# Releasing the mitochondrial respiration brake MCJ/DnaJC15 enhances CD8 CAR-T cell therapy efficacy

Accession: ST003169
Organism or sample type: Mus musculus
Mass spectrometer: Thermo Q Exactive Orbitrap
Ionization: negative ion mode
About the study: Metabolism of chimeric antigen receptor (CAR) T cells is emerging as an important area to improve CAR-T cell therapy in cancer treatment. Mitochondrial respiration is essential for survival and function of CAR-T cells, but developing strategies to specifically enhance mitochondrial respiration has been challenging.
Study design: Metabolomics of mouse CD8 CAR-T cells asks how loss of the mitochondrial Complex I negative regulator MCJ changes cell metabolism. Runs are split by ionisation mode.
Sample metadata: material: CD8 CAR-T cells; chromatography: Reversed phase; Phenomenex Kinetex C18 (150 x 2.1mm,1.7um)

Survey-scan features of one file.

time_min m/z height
0.03 74.025 1.5e5
0.04 126.965 4.0e5
0.05 98.025 2.0e5
0.05 74.025 1.7e5
0.06 188.972 5.3e5
0.11 78.919 2.7e5
0.11 126.965 3.9e5
0.11 75.009 2.2e5
0.14 121.030 1.1e5
0.14 98.025 2.0e5
0.14 97.041 8.0e4
0.15 188.972 4.5e5
0.15 126.965 4.0e5
0.16 78.919 2.7e5
0.18 120.032 1.0e5
0.19 141.017 6.2e5
0.20 80.917 3.0e5
0.20 75.009 2.1e5
0.20 201.026 1.2e5
0.22 83.025 4.2e5
0.22 126.965 3.7e5
0.22 161.046 1.2e5
0.23 68.014 1.8e5
0.23 74.025 1.6e5
0.23 109.041 7.2e4
0.24 188.972 4.1e5
0.24 103.004 1.2e5
0.24 101.024 1.2e5
0.24 121.030 1.1e5
0.24 78.919 2.7e5
0.25 84.991 1.1e5
0.27 126.965 4.1e5
0.27 112.986 3.2e5
0.27 188.972 3.9e5
0.28 78.919 2.8e5
0.28 161.046 1.2e5
0.28 117.929 9.6e4
0.29 83.025 4.4e5
0.29 71.014 2.1e5
0.31 71.014 2.0e5
0.32 103.004 1.2e5
0.34 112.986 3.2e5
0.35 83.025 4.6e5
0.35 75.009 2.3e5
0.35 98.025 2.1e5
0.35 68.014 1.9e5
0.35 121.030 1.1e5
0.35 74.025 1.6e5
0.36 84.991 9.9e4
0.37 126.965 4.1e5
0.37 78.919 2.8e5
0.38 188.972 3.5e5
0.38 121.030 1.0e5
0.38 84.991 9.8e4
0.38 98.025 2.0e5
0.39 141.017 6.2e5
0.39 217.003 5.5e5
0.42 98.025 1.9e5
0.43 217.003 5.2e5
0.43 83.025 4.1e5
0.43 141.017 6.1e5
0.44 71.014 2.1e5
0.44 217.003 4.9e5
0.44 188.972 3.2e5
0.45 141.017 6.1e5
0.45 78.919 2.7e5
0.45 121.030 1.2e5
0.47 98.025 2.0e5
0.47 83.025 4.3e5
0.47 75.009 2.2e5
0.48 84.991 1.1e5
0.49 217.003 5.2e5
0.49 98.025 2.0e5
0.49 68.014 1.8e5
0.50 84.991 1.1e5
0.52 83.025 4.1e5
0.52 126.965 4.1e5
0.52 121.030 1.1e5
0.52 174.954 5.9e4
0.55 97.041 7.7e4
0.56 112.986 3.1e5
0.58 80.917 3.1e5
0.58 78.919 3.0e5
0.58 135.895 2.7e5
0.58 121.030 8.9e4
0.58 178.943 8.1e4
0.58 162.839 1.2e5
0.58 102.056 6.5e4
0.59 174.861 1.4e5
0.59 225.986 1.1e5
0.59 182.857 9.4e4
0.59 103.004 2.7e5
0.59 180.860 2.2e5
0.59 150.890 1.8e5
0.59 178.859 1.6e5
0.59 237.942 1.3e5
0.59 177.860 1.3e5
0.59 137.892 1.2e5
0.59 76.988 1.2e5
0.59 98.967 1.1e5
